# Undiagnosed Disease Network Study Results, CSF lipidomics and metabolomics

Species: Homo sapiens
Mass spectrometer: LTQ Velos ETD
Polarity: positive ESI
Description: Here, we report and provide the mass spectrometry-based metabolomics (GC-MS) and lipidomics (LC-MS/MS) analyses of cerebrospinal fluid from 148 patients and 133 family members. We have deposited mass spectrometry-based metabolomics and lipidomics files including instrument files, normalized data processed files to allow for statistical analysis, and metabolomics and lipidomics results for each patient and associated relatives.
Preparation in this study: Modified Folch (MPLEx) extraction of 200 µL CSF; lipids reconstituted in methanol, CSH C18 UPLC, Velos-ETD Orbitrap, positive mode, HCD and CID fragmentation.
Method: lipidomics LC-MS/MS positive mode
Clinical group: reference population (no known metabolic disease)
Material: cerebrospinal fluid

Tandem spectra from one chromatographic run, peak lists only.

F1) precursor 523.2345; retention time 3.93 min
mz:443.2962 ab:43 | mz:463.2100 ab:408 | mz:465.1568 ab:999 | mz:479.1231 ab:53 | mz:505.2980 ab:171 |
mz:506.2765 ab:323 | mz:514.8240 ab:232

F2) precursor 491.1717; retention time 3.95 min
mz:393.0901 ab:171 | mz:435.0888 ab:270 | mz:449.0957 ab:999

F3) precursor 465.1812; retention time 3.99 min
mz:331.1665 ab:41 | mz:387.1990 ab:670 | mz:408.1977 ab:47 | mz:409.1485 ab:460 | mz:433.1787 ab:999

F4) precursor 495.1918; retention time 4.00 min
mz:369.1615 ab:129 | mz:439.0939 ab:999 | mz:495.1948 ab:342

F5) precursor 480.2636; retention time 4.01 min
mz:133.0857 ab:55 | mz:179.0483 ab:84 | mz:180.0424 ab:196 | mz:195.0422 ab:122 | mz:292.2064 ab:41 |
mz:313.1226 ab:71 | mz:351.0441 ab:51 | mz:369.1841 ab:272 | mz:407.1030 ab:689 | mz:424.1300 ab:347 |
mz:463.1662 ab:999 | mz:469.2566 ab:47

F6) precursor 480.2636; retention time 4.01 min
mz:400.2377 ab:141 | mz:424.1065 ab:68 | mz:463.0878 ab:999 | mz:471.9338 ab:134

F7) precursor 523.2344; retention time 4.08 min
mz:409.3168 ab:42 | mz:463.2366 ab:300 | mz:465.2325 ab:999 | mz:467.3576 ab:52 | mz:479.1636 ab:44 |
mz:505.4965 ab:94 | mz:506.2699 ab:285 | mz:517.3642 ab:44

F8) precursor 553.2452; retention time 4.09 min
mz:93.8997 ab:75 | mz:102.8520 ab:93 | mz:125.1515 ab:112 | mz:154.8312 ab:84 | mz:166.2041 ab:87 |
mz:313.1241 ab:94 | mz:318.1288 ab:93 | mz:369.1847 ab:245 | mz:439.1281 ab:644 | mz:458.4000 ab:81 |
mz:495.1913 ab:999

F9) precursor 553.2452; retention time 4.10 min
mz:465.2360 ab:50 | mz:493.1487 ab:102 | mz:495.1594 ab:999 | mz:535.2632 ab:98 | mz:544.1441 ab:52 |
mz:544.9457 ab:62 | mz:553.2381 ab:377

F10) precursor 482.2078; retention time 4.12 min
mz:425.1390 ab:41 | mz:426.0953 ab:41 | mz:440.0451 ab:142 | mz:464.5099 ab:187 | mz:465.2253 ab:999

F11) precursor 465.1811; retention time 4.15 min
mz:387.1854 ab:637 | mz:408.2398 ab:58 | mz:409.1273 ab:419 | mz:433.1466 ab:999

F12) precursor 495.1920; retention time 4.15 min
mz:369.2135 ab:135 | mz:439.1483 ab:999 | mz:495.1879 ab:355

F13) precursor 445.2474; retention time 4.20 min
mz:167.9574 ab:45 | mz:222.9565 ab:48 | mz:283.0357 ab:44 | mz:297.2390 ab:40 | mz:341.3567 ab:64 |
mz:355.4271 ab:44 | mz:385.2585 ab:179 | mz:387.3541 ab:183 | mz:399.2997 ab:67 | mz:401.0654 ab:53 |
mz:409.2364 ab:141 | mz:427.2341 ab:615 | mz:428.3276 ab:999 | mz:429.3299 ab:302

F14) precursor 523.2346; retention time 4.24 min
mz:423.3887 ab:58 | mz:463.1681 ab:151 | mz:465.2666 ab:999 | mz:505.2810 ab:103

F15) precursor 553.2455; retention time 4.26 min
mz:481.0757 ab:87 | mz:493.1883 ab:42 | mz:495.1374 ab:999 | mz:535.3679 ab:60 | mz:544.8701 ab:44

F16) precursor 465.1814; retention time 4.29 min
mz:331.1568 ab:41 | mz:387.2148 ab:639 | mz:408.2709 ab:47 | mz:409.1534 ab:581 | mz:433.1764 ab:999

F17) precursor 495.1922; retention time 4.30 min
mz:369.1959 ab:136 | mz:439.1246 ab:999

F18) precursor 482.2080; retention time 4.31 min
mz:440.0219 ab:146 | mz:464.4188 ab:107 | mz:465.2008 ab:999

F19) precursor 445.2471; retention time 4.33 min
mz:110.1024 ab:95 | mz:129.0102 ab:73 | mz:195.1084 ab:79 | mz:239.2751 ab:126 | mz:277.3475 ab:172 |
mz:295.2352 ab:82 | mz:311.1292 ab:107 | mz:337.1731 ab:95 | mz:357.2458 ab:101 | mz:382.2352 ab:190 |
mz:383.4072 ab:235 | mz:385.0441 ab:96 | mz:389.6928 ab:95 | mz:399.2973 ab:101 | mz:401.2674 ab:76 |
mz:409.3462 ab:188 | mz:410.3437 ab:140 | mz:417.9673 ab:72 | mz:427.3974 ab:413 | mz:428.2935 ab:874 |
mz:429.0855 ab:999 | mz:436.8110 ab:78

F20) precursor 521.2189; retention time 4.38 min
mz:321.0735 ab:86 | mz:392.0564 ab:177 | mz:401.2716 ab:102 | mz:403.1405 ab:100 | mz:413.8932 ab:167 |
mz:433.5280 ab:126 | mz:444.3394 ab:171 | mz:445.3205 ab:97 | mz:447.3121 ab:94 | mz:457.7976 ab:87 |
mz:461.2817 ab:248 | mz:463.1273 ab:126 | mz:465.2613 ab:181 | mz:469.4271 ab:123 | mz:474.3849 ab:92 |
mz:477.1655 ab:116 | mz:485.2306 ab:111 | mz:489.3112 ab:95 | mz:502.5970 ab:237 | mz:503.2793 ab:999 |
mz:504.3188 ab:275 | mz:515.1805 ab:86

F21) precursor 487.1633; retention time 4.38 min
mz:439.9179 ab:981 | mz:482.0374 ab:999

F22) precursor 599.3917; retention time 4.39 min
mz:159.0169 ab:44 | mz:166.0971 ab:48 | mz:184.1333 ab:328 | mz:202.0631 ab:40 | mz:216.0809 ab:665 |
mz:298.1548 ab:999 | mz:302.1746 ab:264 | mz:385.2221 ab:594 | mz:416.1994 ab:272 | mz:459.3141 ab:51 |
mz:467.3260 ab:486 | mz:499.2480 ab:451 | mz:536.7357 ab:40 | mz:593.4972 ab:56

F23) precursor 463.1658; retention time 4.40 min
mz:275.0088 ab:87 | mz:351.0404 ab:176 | mz:407.1032 ab:999 | mz:463.1662 ab:269

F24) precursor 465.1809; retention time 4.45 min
mz:387.2164 ab:655 | mz:408.1585 ab:41 | mz:409.1576 ab:260 | mz:433.1635 ab:999

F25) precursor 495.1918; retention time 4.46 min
mz:369.1888 ab:124 | mz:439.1185 ab:999

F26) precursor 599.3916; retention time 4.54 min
mz:166.1626 ab:42 | mz:184.1364 ab:618 | mz:216.0930 ab:259 | mz:298.1627 ab:999 | mz:302.1725 ab:95 |
mz:385.2545 ab:213 | mz:467.3585 ab:131 | mz:499.2755 ab:343 | mz:531.2509 ab:47 | mz:536.9816 ab:493 |
mz:537.8650 ab:56

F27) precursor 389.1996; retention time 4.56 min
mz:332.1348 ab:308 | mz:333.1367 ab:999 | mz:389.1995 ab:298

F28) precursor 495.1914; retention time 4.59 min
mz:369.1745 ab:111 | mz:439.0745 ab:999

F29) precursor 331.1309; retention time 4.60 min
mz:83.0949 ab:103 | mz:101.0414 ab:42 | mz:175.0294 ab:699 | mz:180.9699 ab:58 | mz:227.0275 ab:81 |
mz:231.0354 ab:436 | mz:275.0583 ab:999 | mz:313.1718 ab:42

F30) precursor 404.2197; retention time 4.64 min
mz:137.0848 ab:46 | mz:151.1194 ab:62 | mz:169.1800 ab:94 | mz:243.2435 ab:51 | mz:295.2345 ab:44 |
mz:299.1740 ab:82 | mz:303.1329 ab:85 | mz:311.8180 ab:546 | mz:330.2890 ab:114 | mz:341.4216 ab:78 |
mz:343.2797 ab:68 | mz:344.2941 ab:83 | mz:345.1224 ab:50 | mz:346.2463 ab:74 | mz:349.0315 ab:247 |
mz:351.2993 ab:60 | mz:368.2839 ab:89 | mz:369.2841 ab:224 | mz:372.2861 ab:53 | mz:376.4576 ab:63 |
mz:386.3602 ab:379 | mz:387.2159 ab:999

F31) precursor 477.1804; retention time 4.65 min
mz:260.9931 ab:98 | mz:337.0247 ab:350 | mz:393.0874 ab:999 | mz:421.1185 ab:187 | mz:449.1501 ab:102 |
mz:477.1821 ab:125

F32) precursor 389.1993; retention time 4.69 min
mz:332.1351 ab:295 | mz:333.1368 ab:999 | mz:389.1999 ab:273

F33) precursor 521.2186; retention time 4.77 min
mz:303.1712 ab:236 | mz:371.2280 ab:120 | mz:391.3060 ab:82 | mz:407.1575 ab:80 | mz:428.8591 ab:244 |
mz:433.4072 ab:126 | mz:444.1720 ab:355 | mz:447.1599 ab:102 | mz:458.8295 ab:114 | mz:461.1526 ab:456 |
mz:463.2642 ab:403 | mz:464.5032 ab:105 | mz:465.2532 ab:178 | mz:469.3759 ab:101 | mz:473.4580 ab:145 |
mz:475.4320 ab:79 | mz:485.0846 ab:184 | mz:502.6906 ab:173 | mz:503.4290 ab:512 | mz:504.3448 ab:216 |
mz:512.6566 ab:163 | mz:515.4465 ab:999

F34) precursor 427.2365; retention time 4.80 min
mz:181.1959 ab:156 | mz:185.1478 ab:438 | mz:203.0957 ab:116 | mz:223.0242 ab:118 | mz:239.1265 ab:140 |
mz:269.2169 ab:218 | mz:281.1633 ab:135 | mz:295.1657 ab:197 | mz:297.1514 ab:147 | mz:315.2834 ab:835 |
mz:334.0313 ab:144 | mz:334.6999 ab:322 | mz:337.0371 ab:128 | mz:339.1474 ab:210 | mz:367.2708 ab:299 |
mz:369.2537 ab:267 | mz:381.3049 ab:208 | mz:385.1169 ab:167 | mz:391.0688 ab:143 | mz:409.3519 ab:999 |
mz:410.3533 ab:473 | mz:418.8710 ab:220

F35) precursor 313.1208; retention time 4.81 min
mz:83.0577 ab:579 | mz:138.0928 ab:50 | mz:175.0577 ab:296 | mz:227.0439 ab:92 | mz:257.0761 ab:999 |
mz:295.2169 ab:175

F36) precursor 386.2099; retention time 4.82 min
mz:255.1848 ab:46 | mz:326.2646 ab:65 | mz:351.2708 ab:45 | mz:368.2740 ab:270 | mz:369.1756 ab:999 |
mz:369.9125 ab:43

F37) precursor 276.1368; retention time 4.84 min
mz:140.0585 ab:999 | mz:155.1075 ab:533 | mz:198.0474 ab:769 | mz:218.1633 ab:117 | mz:232.1618 ab:42 |
mz:259.1369 ab:58

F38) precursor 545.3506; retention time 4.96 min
mz:444.8712 ab:47 | mz:478.3095 ab:841 | mz:479.0362 ab:132 | mz:482.3047 ab:80 | mz:485.1916 ab:189 |
mz:487.3083 ab:56 | mz:488.1699 ab:999 | mz:489.1051 ab:163 | mz:491.0204 ab:42 | mz:495.3024 ab:374 |
mz:500.2707 ab:49 | mz:501.2305 ab:40 | mz:527.2520 ab:173 | mz:528.2644 ab:72 | mz:529.3753 ab:60 |
mz:536.7334 ab:49

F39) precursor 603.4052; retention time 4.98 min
mz:510.0414 ab:126 | mz:536.8134 ab:206 | mz:545.3418 ab:999 | mz:546.9601 ab:53 | mz:585.4343 ab:266 |
mz:586.4190 ab:260 | mz:595.0972 ab:46

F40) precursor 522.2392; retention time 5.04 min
mz:422.0807 ab:299 | mz:422.7626 ab:83 | mz:449.0963 ab:999 | mz:462.1003 ab:54 | mz:463.2224 ab:42 |
mz:464.3105 ab:53 | mz:466.1165 ab:122 | mz:503.5255 ab:41 | mz:504.9683 ab:575

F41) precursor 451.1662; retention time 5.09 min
mz:331.1683 ab:47 | mz:387.2159 ab:587 | mz:394.2563 ab:191 | mz:395.1220 ab:999 | mz:433.1515 ab:516

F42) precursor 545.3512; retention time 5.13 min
mz:357.2476 ab:44 | mz:419.3281 ab:80 | mz:445.0874 ab:99 | mz:457.1220 ab:44 | mz:472.9316 ab:42 |
mz:478.3145 ab:999 | mz:479.0559 ab:191 | mz:485.1768 ab:63 | mz:487.4795 ab:60 | mz:488.3301 ab:78 |
mz:489.2612 ab:130 | mz:498.7148 ab:193 | mz:503.0518 ab:71 | mz:527.2531 ab:95 | mz:528.1265 ab:70 |
mz:534.1924 ab:76 | mz:536.2590 ab:494 | mz:537.0057 ab:116 | mz:539.4763 ab:119

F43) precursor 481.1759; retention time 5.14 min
mz:165.0317 ab:73 | mz:181.0267 ab:89 | mz:195.0424 ab:399 | mz:245.0947 ab:82 | mz:313.1212 ab:94 |
mz:369.0512 ab:112 | mz:369.1838 ab:111 | mz:425.1140 ab:999 | mz:481.1767 ab:345

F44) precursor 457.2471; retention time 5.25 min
mz:98.0964 ab:48 | mz:156.1387 ab:435 | mz:157.1422 ab:57 | mz:213.0086 ab:999 | mz:325.1619 ab:41 |
mz:331.0879 ab:44 | mz:401.0347 ab:77 | mz:457.2489 ab:88

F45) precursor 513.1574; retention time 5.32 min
mz:177.0318 ab:45 | mz:189.0318 ab:44 | mz:213.0087 ab:999 | mz:245.0947 ab:66 | mz:401.0330 ab:132 |
mz:457.0959 ab:699 | mz:513.1588 ab:98

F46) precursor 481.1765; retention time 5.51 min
mz:181.0267 ab:195 | mz:189.0318 ab:108 | mz:195.0424 ab:241 | mz:245.0947 ab:276 | mz:313.1213 ab:56 |
mz:369.0511 ab:114 | mz:369.1837 ab:49 | mz:425.1141 ab:999 | mz:481.1755 ab:255

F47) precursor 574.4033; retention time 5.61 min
mz:337.3551 ab:42 | mz:352.1235 ab:59 | mz:366.6835 ab:46 | mz:381.3430 ab:61 | mz:389.7480 ab:59 |
mz:396.0705 ab:62 | mz:400.6595 ab:46 | mz:433.7748 ab:51 | mz:444.9545 ab:47 | mz:466.5077 ab:42 |
mz:481.1296 ab:42 | mz:512.1673 ab:41 | mz:520.5252 ab:518 | mz:524.7325 ab:999 | mz:548.2179 ab:114 |
mz:556.4341 ab:144 | mz:557.4146 ab:118 | mz:559.2930 ab:64 | mz:566.1485 ab:108 | mz:570.3081 ab:50

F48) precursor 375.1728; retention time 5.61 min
mz:263.0478 ab:472 | mz:319.1105 ab:999 | mz:375.1738 ab:599

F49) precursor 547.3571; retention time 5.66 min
mz:459.3324 ab:47 | mz:473.3315 ab:41 | mz:475.1104 ab:78 | mz:487.3608 ab:370 | mz:488.4343 ab:88 |
mz:491.1234 ab:63 | mz:493.0630 ab:46 | mz:497.4470 ab:117 | mz:503.1683 ab:45 | mz:529.3464 ab:474 |
mz:530.4039 ab:380 | mz:536.8531 ab:49 | mz:538.2563 ab:999 | mz:538.9807 ab:260

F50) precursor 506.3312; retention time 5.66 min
mz:102.0675 ab:240 | mz:117.0902 ab:42 | mz:124.0810 ab:149 | mz:133.0864 ab:999 | mz:134.0906 ab:51 |
mz:146.0941 ab:56 | mz:155.0995 ab:97 | mz:177.1124 ab:371 | mz:199.1259 ab:84 | mz:221.1387 ab:134 |
mz:240.9341 ab:42 | mz:263.0391 ab:59 | mz:375.1537 ab:46 | mz:377.1821 ab:72 | mz:433.2396 ab:73 |
mz:446.0185 ab:41 | mz:447.0982 ab:44 | mz:488.9525 ab:126 | mz:489.3051 ab:67

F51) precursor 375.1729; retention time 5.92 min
mz:263.0478 ab:722 | mz:319.1106 ab:999 | mz:375.1739 ab:387

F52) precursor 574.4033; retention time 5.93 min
mz:452.4291 ab:60 | mz:466.7787 ab:139 | mz:481.1451 ab:999 | mz:481.8863 ab:183 | mz:487.2879 ab:161 |
mz:496.8416 ab:54 | mz:497.4978 ab:62 | mz:502.0343 ab:44 | mz:502.8916 ab:83 | mz:507.5647 ab:69 |
mz:514.8099 ab:62 | mz:516.3199 ab:49 | mz:539.2563 ab:175 | mz:556.4346 ab:99 | mz:557.3909 ab:231 |
mz:566.3932 ab:86 | mz:570.2164 ab:101

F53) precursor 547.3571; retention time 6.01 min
mz:177.1866 ab:84 | mz:221.1560 ab:105 | mz:329.2247 ab:94 | mz:335.7560 ab:88 | mz:357.2015 ab:88 |
mz:379.4503 ab:123 | mz:394.4235 ab:107 | mz:423.3378 ab:92 | mz:459.2074 ab:124 | mz:475.4943 ab:132 |
mz:481.1674 ab:728 | mz:487.3033 ab:999 | mz:488.2872 ab:250 | mz:489.3669 ab:83 | mz:503.5087 ab:96 |
mz:527.1943 ab:135 | mz:529.4526 ab:824 | mz:530.4186 ab:734 | mz:533.0834 ab:130 | mz:538.3400 ab:524 |
mz:539.1773 ab:203 | mz:541.1347 ab:346

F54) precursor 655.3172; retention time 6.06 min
mz:181.0267 ab:74 | mz:283.1104 ab:87 | mz:313.1212 ab:245 | mz:369.1842 ab:413 | mz:487.1301 ab:113 |
mz:543.1931 ab:944 | mz:599.2560 ab:999 | mz:655.3189 ab:335

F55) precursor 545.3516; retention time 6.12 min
mz:298.9143 ab:56 | mz:313.2024 ab:73 | mz:314.2958 ab:90 | mz:457.2240 ab:121 | mz:458.1256 ab:82 |
mz:471.3192 ab:105 | mz:472.4845 ab:375 | mz:473.1515 ab:168 | mz:478.3395 ab:999 | mz:485.1397 ab:221 |
mz:486.3041 ab:103 | mz:487.3235 ab:85 | mz:488.0489 ab:56 | mz:489.2184 ab:294 | mz:500.6541 ab:57 |
mz:509.5543 ab:105 | mz:510.3766 ab:76 | mz:527.3835 ab:529 | mz:528.3611 ab:240 | mz:530.1682 ab:70 |
mz:533.2648 ab:181 | mz:536.3300 ab:69

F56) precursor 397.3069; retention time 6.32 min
mz:101.0852 ab:57 | mz:177.0936 ab:61 | mz:193.2110 ab:71 | mz:201.0427 ab:66 | mz:209.1112 ab:143 |
mz:225.0770 ab:93 | mz:239.1121 ab:58 | mz:249.2853 ab:81 | mz:267.1722 ab:151 | mz:271.2404 ab:203 |
mz:279.1101 ab:60 | mz:295.2724 ab:56 | mz:297.2585 ab:113 | mz:309.2532 ab:236 | mz:337.2681 ab:566 |
mz:339.2551 ab:138 | mz:340.0042 ab:63 | mz:351.3350 ab:152 | mz:353.2014 ab:66 | mz:361.2667 ab:232 |
mz:379.2770 ab:999 | mz:388.8432 ab:120

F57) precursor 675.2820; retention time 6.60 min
mz:200.9898 ab:60 | mz:333.0847 ab:144 | mz:389.1477 ab:175 | mz:507.0938 ab:213 | mz:562.1627 ab:145 |
mz:563.1569 ab:999 | mz:618.2256 ab:86 | mz:619.2198 ab:711 | mz:675.2839 ab:138

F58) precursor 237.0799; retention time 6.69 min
mz:104.1372 ab:204 | mz:105.0565 ab:44 | mz:135.1807 ab:60 | mz:159.0660 ab:41 | mz:167.1898 ab:53 |
mz:175.1909 ab:63 | mz:177.1727 ab:119 | mz:179.1482 ab:165 | mz:195.1525 ab:91 | mz:201.1750 ab:70 |
mz:209.1878 ab:106 | mz:218.1691 ab:46 | mz:219.1712 ab:999 | mz:220.2166 ab:57

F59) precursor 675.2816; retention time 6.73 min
mz:200.9898 ab:50 | mz:333.0844 ab:150 | mz:389.1475 ab:184 | mz:506.0996 ab:43 | mz:507.0934 ab:224 |
mz:561.1592 ab:47 | mz:562.1625 ab:179 | mz:563.1567 ab:999 | mz:618.2252 ab:114 | mz:619.2197 ab:718 |
mz:675.2833 ab:141

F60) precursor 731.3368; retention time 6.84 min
mz:624.1747 ab:58 | mz:654.4825 ab:78 | mz:664.4929 ab:40 | mz:673.3439 ab:999 | mz:713.6227 ab:197 |
mz:714.7020 ab:133

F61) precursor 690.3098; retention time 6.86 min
mz:505.3347 ab:63 | mz:582.8002 ab:40 | mz:583.6046 ab:53 | mz:591.0043 ab:94 | mz:612.8697 ab:62 |
mz:613.5357 ab:198 | mz:671.8467 ab:162 | mz:672.5275 ab:999 | mz:673.4984 ab:839

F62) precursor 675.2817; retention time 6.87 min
mz:200.9899 ab:57 | mz:333.0847 ab:148 | mz:389.1477 ab:184 | mz:507.0939 ab:212 | mz:561.1603 ab:46 |
mz:562.1628 ab:167 | mz:563.1570 ab:999 | mz:618.2255 ab:108 | mz:619.2200 ab:698 | mz:675.2842 ab:138

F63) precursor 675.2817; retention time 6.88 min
mz:563.1505 ab:61 | mz:568.8346 ab:121 | mz:618.3821 ab:127 | mz:619.2426 ab:999
